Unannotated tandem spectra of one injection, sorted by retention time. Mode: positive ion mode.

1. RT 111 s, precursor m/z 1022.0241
strong (>30%): 335.2484 571.6919 837.6133 943.9858 944.0878
medium (5-30%): 590.9385 605.7380 634.9329 725.1604 763.6187 840.6285 875.2074 943.8983 945.0115

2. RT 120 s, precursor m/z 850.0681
strong (>30%): 807.9944 808.0414
medium (5-30%): 199.0765 245.9454 254.8738 319.9256 391.2956 401.0245 410.9334 431.9658 498.7542 523.9556 607.7629 675.9614

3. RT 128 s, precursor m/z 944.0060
strong (>30%): 943.9984
medium (5-30%): 191.9883 413.2767 462.8874 496.8713 547.8245 554.6843 555.1063 589.7442 615.7770 627.7170 790.1399 817.6427 921.9771

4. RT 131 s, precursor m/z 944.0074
strong (>30%): 79.9937 133.9772 368.0114 407.9576 451.9987 466.7062 530.2206 594.7869 631.3181 635.6310 786.5921 943.9951
medium (5-30%): 129.0587 533.8426

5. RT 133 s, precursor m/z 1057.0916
strong (>30%): 943.9881 944.9919
medium (5-30%): 132.1109 136.0711 315.1523 606.7288 610.7407 695.6740 888.4831 923.0069 943.5941 944.1077 946.0533 1028.7439

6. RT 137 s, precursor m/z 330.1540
strong (>30%): 121.0123 146.0629 171.0928 199.1238 243.8960 294.9105
medium (5-30%): 101.0026 128.0477 144.0876 172.0923 184.9854 189.0380 293.0881

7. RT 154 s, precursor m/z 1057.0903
strong (>30%): 114.1055 136.0677 301.8827 390.8549 725.9544 887.8477 944.0057 946.0036 1039.9343
medium (5-30%): 726.5980 795.6099 880.0074 897.9102 944.9470

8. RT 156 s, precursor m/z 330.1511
strong (>30%): 145.0770 171.0915 197.1052
medium (5-30%): 114.0566 124.0769 128.0526 130.0690 144.0792 146.0583 157.0801 171.8026 172.0941 198.1053 200.1169

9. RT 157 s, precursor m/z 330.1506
strong (>30%): 128.0507 171.0918 197.1055
medium (5-30%): 119.1127 130.0644 133.0526 145.0813 146.0607 154.0664 157.0689 172.0953 198.1060 294.8796 325.8119

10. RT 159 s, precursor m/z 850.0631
strong (>30%): 675.9755 808.0055
medium (5-30%): 110.9806 340.9390 472.9046 513.8860 517.9184 523.9873 567.2275 624.9475 640.1090 656.0026 810.0118 813.0336

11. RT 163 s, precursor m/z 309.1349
strong (>30%): 119.0303 136.0611 155.8354 225.0356 232.9593 238.0722 269.9185 290.9082
medium (5-30%): 153.0479 217.9036 295.1943

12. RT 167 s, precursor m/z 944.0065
strong (>30%): 101.0007 451.4869 943.9980
medium (5-30%): 418.8836 552.8910 579.7535 582.8005 638.6452 654.7957 657.9367 686.4132 774.5647 837.7294 901.9643

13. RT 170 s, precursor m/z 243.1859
strong (>30%): 102.0919
medium (5-30%): 91.1237 92.8665 95.0875 101.0304 103.0972 109.0268 113.8908 114.9574 116.9096 128.1085 140.9070 184.1702 221.9915

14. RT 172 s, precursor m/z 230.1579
strong (>30%): 145.0768 152.0622 153.0703 157.0784
medium (5-30%): 100.0389 108.0440 125.0899 143.0883 144.0776 150.0855 167.0696 168.0821 178.9184 212.1398

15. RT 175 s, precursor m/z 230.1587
strong (>30%): 153.0710
medium (5-30%): 114.9553 118.9695 128.0644 143.0836 152.0425 152.0646 154.0665 155.0686 155.0984 170.0930 183.9313 197.0654 223.1080

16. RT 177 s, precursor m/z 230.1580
strong (>30%): 153.0677 154.0704 155.0512
medium (5-30%): 102.0434 110.8758 128.0657 141.0695 143.0853 148.9733 153.0158 158.9690 170.1065 187.0838 204.9061

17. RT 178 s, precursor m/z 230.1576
strong (>30%): 128.0615 152.0634 153.0695 169.0873 170.0935
medium (5-30%): 110.9764 130.0685 143.0836 148.0831 149.9149 151.0599 154.0657 165.0690 165.9754

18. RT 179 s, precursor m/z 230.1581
strong (>30%): 128.0620 152.0621 153.0696 170.0953
medium (5-30%): 59.9771 97.9911 127.0564 129.0609 136.8839 141.0702 143.0839 154.0757 168.0802 170.9637

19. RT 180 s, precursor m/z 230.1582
strong (>30%): 153.0690
medium (5-30%): 95.0272 101.1028 119.9267 122.0568 128.0658 130.0010 138.9642 152.0582 154.0715 167.0646 170.0672 170.0933 216.9294

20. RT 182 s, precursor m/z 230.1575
strong (>30%): 128.0622 141.0719 153.0708 170.0932
medium (5-30%): 63.9513 112.1158 116.0613 138.0998 143.0878 150.9133 152.0645 153.1008 169.0693 214.1186

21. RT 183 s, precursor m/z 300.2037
strong (>30%): 100.1131 168.9975 184.0160 186.0103
medium (5-30%): 79.8940 116.1056 140.9961 142.9859 145.0544 156.0615 173.0597 184.0770 185.0197 228.0416

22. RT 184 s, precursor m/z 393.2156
strong (>30%): 111.9367 120.0552 149.0222 150.0197 153.0281 177.0887 201.0385 202.1081 203.8619 214.9375 218.8976 222.8791 258.1091 311.1124

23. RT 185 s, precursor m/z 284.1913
strong (>30%): 145.0496 202.1074 203.1152
medium (5-30%): 44.9206 114.0544 126.0533 171.0937 179.0860 180.0942 193.1040 202.2340 214.1297 227.1377 242.8713

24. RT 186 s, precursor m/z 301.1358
strong (>30%): 102.0923 140.9978 184.0149
medium (5-30%): 99.0452 100.1143 123.1182 145.0508 159.0630 168.9909 185.0191 186.0130 202.1060 216.1216 228.0412

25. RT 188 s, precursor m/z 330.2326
strong (>30%): 116.1086 123.1159 128.0320 179.0865 180.0918
medium (5-30%): 129.0678 181.1022 194.1068 196.0121 196.1167 198.0278 205.1001 223.0814 237.1263

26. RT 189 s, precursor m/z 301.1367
strong (>30%): 184.0165 186.0131
medium (5-30%): 100.1117 140.9975 154.0047 168.9917 228.0432
weak (<5%): 126.0086 142.0003 142.9930 185.0199

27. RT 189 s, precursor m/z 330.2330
strong (>30%): 116.1076 123.1159
medium (5-30%): 65.9772 114.9852 115.0407 136.9957 142.1199 143.1241 146.8916 181.0706 197.0944 209.0923 222.1044 241.1129

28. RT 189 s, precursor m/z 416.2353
strong (>30%): 123.1166 145.0497 159.0598 159.0759 160.0692 216.1207 217.1311
medium (5-30%): 75.9953 102.0915 176.0944 203.1238 214.9639 218.1241 259.9383

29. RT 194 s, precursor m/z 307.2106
strong (>30%): 62.0524 102.0902 116.1093 142.1209 142.9954 143.9991 144.9776 145.0476 159.0681 187.0162 188.0218 189.0297 197.0568 202.1044

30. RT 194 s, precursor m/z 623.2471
strong (>30%): 100.1147 506.2044
medium (5-30%): 240.0229 323.1086 325.1189 340.9279 374.0643 388.8269 403.6591 412.8236 449.3406 478.7656 516.8861 548.9756

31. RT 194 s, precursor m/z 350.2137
strong (>30%): 123.1184 145.0489
medium (5-30%): 52.0085 115.0406 115.0662 116.0482 119.0867 143.0954 144.9321 156.1012 202.1131 216.1179 222.1279 324.2223

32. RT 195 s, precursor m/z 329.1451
strong (>30%): 143.0943 193.1013 202.1090 209.0932 228.1211
medium (5-30%): 115.0406 159.0704 179.0903 182.0647 191.0838 206.1215 219.1244 222.1309 240.7976

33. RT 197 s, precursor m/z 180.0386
strong (>30%): 126.8568 128.9862 137.0170 138.0155 142.9645 151.8192 153.0626 154.8976 165.0140
medium (5-30%): 138.0576

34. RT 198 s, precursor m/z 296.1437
strong (>30%): 145.0481 210.1030 238.0991 239.1009 266.0927 281.1151 296.1417
medium (5-30%): 67.9889 101.0447 102.9441 112.0842 169.0770 202.1039 252.1149

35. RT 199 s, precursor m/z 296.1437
strong (>30%): 136.0794 238.0978 239.1070 266.0926 281.1216 296.1412
medium (5-30%): 103.0896 185.1128 199.9762 210.1067 241.1562 251.1037 267.0921 268.1084

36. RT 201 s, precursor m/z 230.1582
strong (>30%): 153.0697
medium (5-30%): 65.0766 104.9550 108.9416 135.8658 150.9303 152.0611 152.0868 154.0764 167.0438 170.0938 171.1001 189.0654 212.1364

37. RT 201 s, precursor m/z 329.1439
strong (>30%): 120.0851 151.1028 165.0716 179.0808 180.0922 181.0943 182.0660 193.0979 194.1032 209.0955 209.1251 221.1326 237.1305
medium (5-30%): 183.0698

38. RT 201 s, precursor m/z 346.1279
strong (>30%): 121.0881 136.0755 151.0989 180.0466 256.1488
medium (5-30%): 106.0644 122.0946 150.0926 178.0714 180.0922 181.0966 198.0559 221.1333 239.1431

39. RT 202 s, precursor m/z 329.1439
strong (>30%): 129.0691 155.0865 165.0689 178.0796 179.0835 180.0928 183.0777 191.0848 193.1017 205.1021 206.1105 209.1001 221.1389 237.0960

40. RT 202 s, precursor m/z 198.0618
strong (>30%): 91.0440 99.9195 133.0409 138.9665 148.0595 149.0352 150.0612 153.0184 154.0788 159.0494 163.0552 174.9704 179.0409 180.0479

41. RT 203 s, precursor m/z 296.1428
strong (>30%): 136.0739 164.1065 238.0972 240.1151 252.1168 266.0932 268.1060 281.1137 282.1206 283.1404
medium (5-30%): 112.9075 210.1044 267.0952 283.1263

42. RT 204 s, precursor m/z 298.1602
strong (>30%): 136.0761 238.0999 240.1130 266.0905 268.1086 269.1131 283.1326
medium (5-30%): 148.0747 151.0933 255.1401 266.1307 281.1134 282.1222 284.1428

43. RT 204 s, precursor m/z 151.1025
strong (>30%): 106.0649 108.0821 120.0807 121.0880 122.0970 136.0772
medium (5-30%): 106.0468 107.0771 120.1011 123.1057 133.0826 134.0510 134.0925 136.0981

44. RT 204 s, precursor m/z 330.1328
strong (>30%): 120.0801 149.0703 151.1043 166.0334 182.0634 328.1150
medium (5-30%): 103.0573 145.0474 150.0901 255.1133 267.1076 270.1347 280.1083 294.1396

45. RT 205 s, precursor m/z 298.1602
strong (>30%): 238.0996 240.1172 268.1078 282.1189 283.1317 298.1578
medium (5-30%): 136.0780 147.0569 184.0134 239.1084 241.1207 266.0901 269.1136 281.1159

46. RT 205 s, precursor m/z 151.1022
strong (>30%): 81.0887 92.0524 93.0594 106.0657 108.0798 109.0851 120.0810 122.0969 134.9465 136.0773
medium (5-30%): 61.8927 68.9358 68.9474 121.0871

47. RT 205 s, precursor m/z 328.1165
strong (>30%): 91.0535 120.0777 138.0928 149.0686 150.0923 182.0656 255.1103 265.0842 269.1190 280.1070 281.1052 295.1332 312.0878
medium (5-30%): 201.9372

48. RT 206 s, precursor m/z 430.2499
strong (>30%): 115.0389 159.0670 216.1205
medium (5-30%): 99.0449 102.0896 123.1166 142.0595 176.0945 176.1420 185.0235 203.1778 217.1230 227.1275 265.0687

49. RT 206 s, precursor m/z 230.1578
strong (>30%): 153.0704
medium (5-30%): 127.0557 128.0620 141.0721 143.0837 152.0624 154.0741 170.0971 171.1015
weak (<5%): 129.0661 168.0874

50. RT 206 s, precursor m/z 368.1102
strong (>30%): 123.1167 136.0772 145.8563 182.9799 188.9698 190.0795 212.9292 218.0067 239.0162 239.0869 295.1535 323.2238 329.1223
medium (5-30%): 362.8602

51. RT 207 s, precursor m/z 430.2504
strong (>30%): 102.0936 159.0656 216.1221
medium (5-30%): 99.0439 115.0425 123.1189 126.0535 128.1086 134.9466 134.9974 202.1098 216.0656 217.1318 350.9005

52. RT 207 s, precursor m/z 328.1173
strong (>30%): 120.0813 138.0921 150.0933 151.1026 182.0637 227.1178 265.0786 280.1035 295.1300
medium (5-30%): 165.0242 255.1113 269.1259 297.1538 313.0872

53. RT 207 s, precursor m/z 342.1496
strong (>30%): 136.0770 151.0989 152.0222 165.0266 179.0258 180.0480 181.0571 224.0857 280.0727 283.1302 295.0959 310.1137 312.1001 342.1449

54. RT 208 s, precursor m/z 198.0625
strong (>30%): 105.0471 133.0398 136.0207 148.0588 149.0329 165.0242 166.0304 180.0473
medium (5-30%): 120.0640 134.9952 149.0682 152.0196 167.0326 181.0544

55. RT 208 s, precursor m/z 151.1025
strong (>30%): 106.0649 108.0825 120.0786 121.0894 122.0968 136.0767
medium (5-30%): 58.0416 61.0267 91.0535 105.0469 107.0702 120.1076 122.0524 124.0881

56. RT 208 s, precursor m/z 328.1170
strong (>30%): 120.0808 135.0702 149.0719 150.0917 165.0279 180.0460 182.0637 269.1317 270.1330 280.1097 295.1289
medium (5-30%): 136.0756 226.1083 265.0778

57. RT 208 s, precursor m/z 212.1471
strong (>30%): 143.0885 152.0640 153.0697 154.0726
medium (5-30%): 60.9443 117.0712 127.0475 128.0648 144.0829 151.0524 168.0822 169.9867 170.0946 180.0223

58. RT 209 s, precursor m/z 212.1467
strong (>30%): 152.0613 153.0701
medium (5-30%): 128.0633 141.0690 143.0838 144.0907 147.8434 150.0416 152.0081 154.0712 168.0804 170.0966
weak (<5%): 110.1415 143.1074

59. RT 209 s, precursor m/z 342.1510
strong (>30%): 147.0584 252.0789 253.0843 254.0947 268.1104 280.0710 282.1210 283.1222 295.0954 310.1286 312.0950 327.1168
medium (5-30%): 136.0758 224.0798

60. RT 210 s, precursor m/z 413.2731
strong (>30%): 153.0703 170.0963 212.1437 213.1486 230.1549
medium (5-30%): 73.0828 128.0713 143.0820 152.0628 154.0764 162.1871 168.0821 231.1639 361.2502

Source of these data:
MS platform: maXis
Dose: 10 µM
Run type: standard
Extract: methanol
Dataset: NIH Pharmacologically Active Library
Repository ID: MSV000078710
